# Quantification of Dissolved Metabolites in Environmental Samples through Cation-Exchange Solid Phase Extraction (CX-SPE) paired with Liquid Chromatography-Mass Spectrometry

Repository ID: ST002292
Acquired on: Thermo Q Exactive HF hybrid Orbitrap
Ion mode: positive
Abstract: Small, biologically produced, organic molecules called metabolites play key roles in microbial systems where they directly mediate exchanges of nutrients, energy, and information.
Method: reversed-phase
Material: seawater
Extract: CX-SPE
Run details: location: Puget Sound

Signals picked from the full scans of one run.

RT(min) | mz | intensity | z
17.18 | 260.150 | 3.7e5 | -
17.18 | 229.069 | 2.6e5 | -
17.27 | 284.041 | 1.0e5 | -
17.34 | 187.127 | 3.3e5 | -
17.43 | 283.135 | 7.6e4 | -
17.45 | 210.113 | 6.8e4 | -
17.61 | 437.194 | 6.6e4 | -
17.83 | 455.096 | 6.8e4 | -
17.87 | 122.097 | 4.0e5 | -
17.89 | 437.215 | 8.5e4 | -
17.89 | 395.241 | 9.4e4 | 1
17.89 | 214.123 | 8.1e4 | -
17.90 | 200.147 | 1.4e5 | -
17.90 | 365.230 | 8.8e4 | -
17.90 | 450.140 | 7.5e4 | -
17.91 | 108.081 | 2.2e5 | 1
17.92 | 250.178 | 1.5e5 | -
17.93 | 392.135 | 7.8e4 | -
17.93 | 458.197 | 7.0e4 | -
17.95 | 397.090 | 1.0e5 | 1
17.95 | 217.106 | 7.9e4 | -
17.96 | 101.108 | 3.2e5 | -
17.97 | 114.092 | 4.0e5 | -
17.97 | 137.107 | 3.5e5 | -
17.97 | 159.077 | 3.5e5 | -
17.97 | 123.092 | 3.1e5 | -
17.97 | 218.140 | 2.3e5 | -
17.97 | 222.135 | 1.9e5 | -
17.97 | 204.088 | 1.7e5 | -
17.97 | 247.167 | 1.7e5 | -
17.97 | 224.114 | 1.5e5 | -
17.97 | 236.114 | 1.5e5 | -
17.97 | 235.167 | 1.5e5 | -
17.97 | 232.156 | 1.4e5 | -
17.97 | 245.151 | 1.3e5 | -
17.97 | 245.115 | 9.6e4 | -
17.97 | 219.135 | 3.6e5 | -
17.97 | 183.124 | 2.8e5 | -
17.97 | 208.156 | 2.4e5 | -
17.97 | 162.103 | 2.0e5 | -
17.97 | 209.176 | 1.9e5 | -
17.97 | 182.129 | 1.6e5 | -
17.97 | 224.151 | 1.3e5 | -
17.97 | 235.130 | 1.3e5 | -
17.97 | 147.079 | 1.3e5 | -
17.97 | 260.162 | 9.9e4 | -
17.97 | 277.214 | 8.6e4 | -
17.97 | 275.198 | 7.5e4 | -
17.97 | 261.146 | 7.1e4 | -
17.98 | 173.082 | 3.3e5 | -
17.98 | 165.983 | 3.0e5 | -
17.99 | 169.977 | 2.9e5 | -
